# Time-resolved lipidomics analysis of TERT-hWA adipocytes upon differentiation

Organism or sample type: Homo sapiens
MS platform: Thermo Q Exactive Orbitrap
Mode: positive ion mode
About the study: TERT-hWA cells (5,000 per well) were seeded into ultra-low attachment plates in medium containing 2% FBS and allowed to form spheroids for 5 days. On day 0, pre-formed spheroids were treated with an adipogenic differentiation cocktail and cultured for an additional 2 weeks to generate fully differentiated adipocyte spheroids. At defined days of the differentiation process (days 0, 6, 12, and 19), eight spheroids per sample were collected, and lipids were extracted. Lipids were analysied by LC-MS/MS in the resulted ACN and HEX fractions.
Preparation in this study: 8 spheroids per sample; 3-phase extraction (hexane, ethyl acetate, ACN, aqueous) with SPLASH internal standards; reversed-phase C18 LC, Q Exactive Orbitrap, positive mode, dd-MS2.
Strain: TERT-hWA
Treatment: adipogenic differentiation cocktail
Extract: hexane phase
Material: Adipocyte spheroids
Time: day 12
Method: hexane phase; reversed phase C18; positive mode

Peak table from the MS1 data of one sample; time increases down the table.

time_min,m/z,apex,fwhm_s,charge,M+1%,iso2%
21.31,1007.7048,1.2e5,16,-,-,-
21.31,352.2476,7.7e4,37,-,-,-
21.36,939.7135,3.0e5,19,-,-,-
21.36,992.8868,2.2e5,19,1,58,-
21.36,966.7341,1.6e5,21,1,80,-
21.36,300.2899,1.5e5,1615,-,-,-
21.36,877.6381,1.2e5,13,-,-,-
21.36,1075.6861,1.1e5,19,1,77,-
21.36,1153.7034,1.1e5,16,-,-,-
21.40,1015.8510,9.0e4,13,-,-,-
21.40,644.4940,6.7e4,58,-,-,-
21.45,832.7763,1.4e5,13,-,-,-
21.45,1008.7053,7.4e4,19,-,-,-
21.45,485.3586,5.4e4,21,-,-,-
21.49,860.8074,1.6e5,16,1,63,-
21.49,252.1805,7.9e4,32,-,-,-
21.49,594.6009,5.6e4,16,-,-,-
21.54,881.8267,2.7e5,43,-,-,-
21.54,940.7175,2.4e5,32,-,-,-
21.54,758.2224,1.8e5,783,-,-,-
21.54,355.2885,7.9e4,29,-,-,-
21.54,959.8032,6.6e4,16,-,-,-
21.54,295.2113,6.3e4,19,-,-,-
21.58,913.6994,2.9e5,16,1,53,58
21.58,991.7152,2.6e5,16,1,63,-
21.58,833.7593,2.4e5,16,-,-,-
21.58,1059.7034,2.0e5,19,1,62,-
21.58,966.8696,1.6e5,19,1,98,-
21.58,483.4092,1.4e5,791,-,-,-
21.58,1049.6741,1.3e5,16,-,-,-
21.58,1127.6903,1.2e5,16,-,-,-
21.58,981.6878,9.6e4,19,-,-,-
21.62,310.2228,1.3e5,791,-,-,-
21.62,855.6720,1.0e5,13,-,-,-
21.62,942.8478,9.3e4,27,-,-,-
21.62,462.1467,8.3e4,171,-,-,-
21.62,278.1312,6.5e4,32,-,-,-
21.62,368.4246,6.1e4,21,-,-,-
21.62,754.3365,5.8e4,19,-,-,-
21.67,989.8345,9.6e4,13,1,70,-
21.67,262.1649,5.3e4,24,-,-,-
21.67,368.2920,5.3e4,43,-,-,-
21.71,921.7894,1.0e5,24,1,68,-
21.71,760.2213,1.0e5,725,-,-,-
21.71,328.2479,6.5e4,67,-,-,-
21.76,867.7408,7.6e4,27,-,-,-
21.76,612.5565,7.0e4,40,-,-,-
21.80,834.7912,4.0e5,16,1,61,-
21.80,894.8468,3.5e5,19,1,59,-
21.80,839.7467,1.5e5,21,1,50,-
21.80,887.6835,1.2e5,13,-,-,-
21.85,770.8515,1.3e5,303,-,-,-
21.85,325.2204,6.3e4,35,-,-,-
21.89,895.7718,3.9e5,24,1,55,21
21.89,963.8207,7.9e4,24,-,-,-
21.89,414.1832,6.8e4,32,-,-,-
21.94,320.3158,6.6e4,35,-,-,-
21.98,843.7411,2.5e5,22,1,60,-
21.98,372.0662,9.8e4,276,-,-,-
22.03,808.7769,2.8e5,16,1,56,-
22.03,813.7316,1.5e5,16,-,-,-
22.03,377.3262,6.2e4,27,-,-,-
22.07,951.7786,2.7e5,19,1,65,28
22.07,843.6839,2.6e5,40,-,-,-
22.07,437.3463,1.5e5,215,-,-,-
22.07,760.8228,1.4e5,332,-,-,-
22.07,885.7309,9.5e4,27,-,-,-
22.07,577.5392,8.4e4,19,-,-,-
22.07,261.1312,7.6e4,321,-,-,-
22.07,267.1205,6.2e4,16,-,-,-
22.12,869.7564,4.2e5,38,1,64,20
22.12,869.6994,3.7e5,38,-,-,-
22.12,255.0588,2.4e5,27,-,-,-
22.12,961.8210,1.7e5,22,1,64,-
22.12,351.0994,1.1e5,27,-,-,-
22.12,570.4370,9.3e4,27,-,-,-
22.12,431.9177,8.8e4,356,-,-,-
22.12,332.2798,8.0e4,663,-,-,-
22.12,841.7245,6.7e4,11,-,-,-
22.12,430.2440,6.3e4,14,-,-,-
22.12,465.3772,6.3e4,24,-,-,-
22.16,750.7944,9.3e4,348,-,-,-
22.16,358.2503,7.4e4,32,-,-,-
22.16,378.9007,7.0e4,303,-,-,-
22.16,271.1153,6.0e4,30,-,-,-
22.16,359.2406,5.8e4,24,-,-,-
22.21,933.8640,3.1e5,33,-,-,-
22.25,499.9049,7.0e4,46,-,-,-
22.30,478.8445,2.2e5,316,-,-,-
22.30,422.8822,2.1e5,319,-,-,-
22.30,490.8700,1.7e5,316,-,-,-
22.30,573.8508,1.2e5,324,-,-,-
22.30,988.9273,1.1e5,19,1,65,-
22.30,719.8550,6.0e4,234,-,-,-
22.30,288.1807,5.9e4,25,-,-,-
22.34,386.3783,3.5e5,14,-,-,-
22.34,562.3663,2.2e5,886,-,-,-
22.34,692.8356,2.0e5,353,-,-,-
22.34,412.8537,1.8e5,347,-,-,-
22.34,515.8925,1.6e5,305,-,-,-
22.34,558.8576,1.2e5,319,-,-,-
22.34,587.5489,1.1e5,109,-,-,-
22.34,298.3471,1.0e5,727,-,-,-
22.34,982.8798,9.8e4,35,1,74,-
22.34,306.2427,9.5e4,797,-,-,-
22.34,253.2164,8.9e4,717,-,-,-
22.34,684.8039,8.1e4,316,-,-,-
22.34,536.8036,7.2e4,331,-,-,-
22.34,904.9269,7.2e4,11,-,-,-
22.34,818.7816,6.9e4,263,-,-,-
22.34,752.7916,6.8e4,221,-,-,-
22.34,400.2333,6.4e4,54,-,-,-
22.34,298.2458,5.2e4,41,-,-,-
22.39,566.8893,4.3e5,338,-,-,-
22.39,283.2633,4.1e5,1316,-,-,-
22.39,634.8769,2.8e5,313,-,-,-
22.39,388.3426,2.6e5,711,-,-,-
22.39,624.8481,2.5e5,353,-,-,-
22.39,369.3763,2.4e5,16,-,-,-
22.39,696.6074,2.0e5,24,1,48,-
22.39,703.7096,1.8e5,19,-,-,-
22.39,681.4843,1.8e5,533,-,-,-
22.39,369.3715,1.8e5,16,-,-,-
22.39,269.2103,1.6e5,740,-,-,-
22.39,614.8194,1.5e5,300,-,-,-
22.39,668.6355,1.5e5,11,-,-,-
22.39,403.2330,1.3e5,983,-,-,-
22.39,286.2377,1.2e5,290,-,-,-
22.39,257.2267,1.1e5,11,-,-,-
22.39,386.1518,1.1e5,786,-,-,-
22.39,860.8077,9.0e4,11,-,-,-
22.39,651.8675,7.9e4,295,-,-,-
22.39,326.2690,6.0e4,13,-,-,-
22.39,422.2903,5.9e4,538,-,-,-
22.43,583.3785,8.4e4,117,-,-,-
22.43,709.8261,7.1e4,292,-,-,-
22.43,264.9286,6.7e4,295,-,-,-
22.43,253.1425,5.1e4,19,-,-,-
22.48,477.3330,1.1e5,282,-,-,-
22.48,888.8386,9.5e4,11,-,-,-
22.48,344.1047,9.0e4,714,-,-,-
22.48,258.1703,5.4e4,35,-,-,-
22.52,556.8607,3.8e5,308,-,-,-
22.52,944.8639,1.5e5,27,1,76,-
22.52,682.8069,1.1e5,356,-,-,-
22.52,389.3464,6.8e4,87,-,-,-
22.52,295.2119,5.7e4,24,-,-,-
22.57,416.3740,8.9e4,416,-,-,-
22.57,828.8115,8.6e4,279,-,-,-
22.57,358.2509,6.1e4,90,-,-,-
22.61,962.9106,1.5e5,16,1,66,-
22.61,641.8386,9.2e4,316,-,-,-
22.61,948.8952,7.5e4,11,-,-,-
22.61,838.8400,6.4e4,210,-,-,-
22.61,439.8725,6.3e4,209,-,-,-
22.61,291.1938,6.3e4,100,-,-,-
22.61,368.2921,5.2e4,95,-,-,-
22.66,408.3688,2.8e5,1198,-,-,-
22.66,920.8614,9.4e4,32,-,-,-
22.66,446.8884,5.7e4,191,-,-,-
22.70,862.8236,1.5e5,22,1,61,-
22.70,893.8369,1.4e5,43,-,-,-
22.70,383.3313,7.1e4,65,-,-,-
22.70,481.2848,6.5e4,275,-,-,-
22.70,325.2210,5.9e4,161,-,-,-
22.70,359.2054,5.6e4,153,-,-,-
22.75,867.7790,9.7e4,16,-,-,-
22.75,414.1835,6.3e4,22,-,-,-
22.79,923.8060,7.0e4,22,1,84,-
22.79,465.3778,6.0e4,293,-,-,-
22.79,305.1724,4.8e4,19,-,-,-
22.88,873.7321,3.5e5,19,1,57,21
22.88,936.8968,7.6e4,11,-,-,-
22.88,332.0060,4.8e4,14,-,-,-
22.93,984.8971,2.4e5,27,1,69,43
22.93,979.8110,1.2e5,19,1,71,-
22.93,989.8522,9.5e4,19,1,66,-
22.93,708.5129,5.8e4,52,-,-,-
22.93,316.2123,4.5e4,19,-,-,-
22.97,836.8083,1.9e5,19,1,56,-
22.97,546.8320,1.7e5,311,-,-,-
22.97,841.7632,1.3e5,16,-,-,-
22.97,866.8188,1.2e5,44,1,71,-
22.97,351.0997,1.2e5,259,-,-,-
22.97,894.8436,5.5e4,27,-,-,-
22.97,777.8137,4.9e4,14,-,-,-
22.97,352.9828,4.8e4,79,-,-,-
23.02,570.4374,1.4e5,265,-,-,-
23.02,897.7874,5.7e4,11,-,-,-
23.02,504.8477,4.8e4,16,-,-,-
23.06,961.8952,1.1e5,30,-,-,-
23.06,541.4513,5.0e4,74,-,-,-
23.11,538.8005,6.3e4,288,-,-,-
23.11,295.1519,5.5e4,19,-,-,-
23.11,319.2847,5.0e4,22,-,-,-
23.11,310.9134,4.9e4,46,-,-,-
23.16,953.7949,1.9e5,22,1,69,-
23.16,355.2892,5.2e4,35,-,-,-
23.20,422.3268,1.1e5,653,-,-,-
23.20,577.5395,7.6e4,272,-,-,-
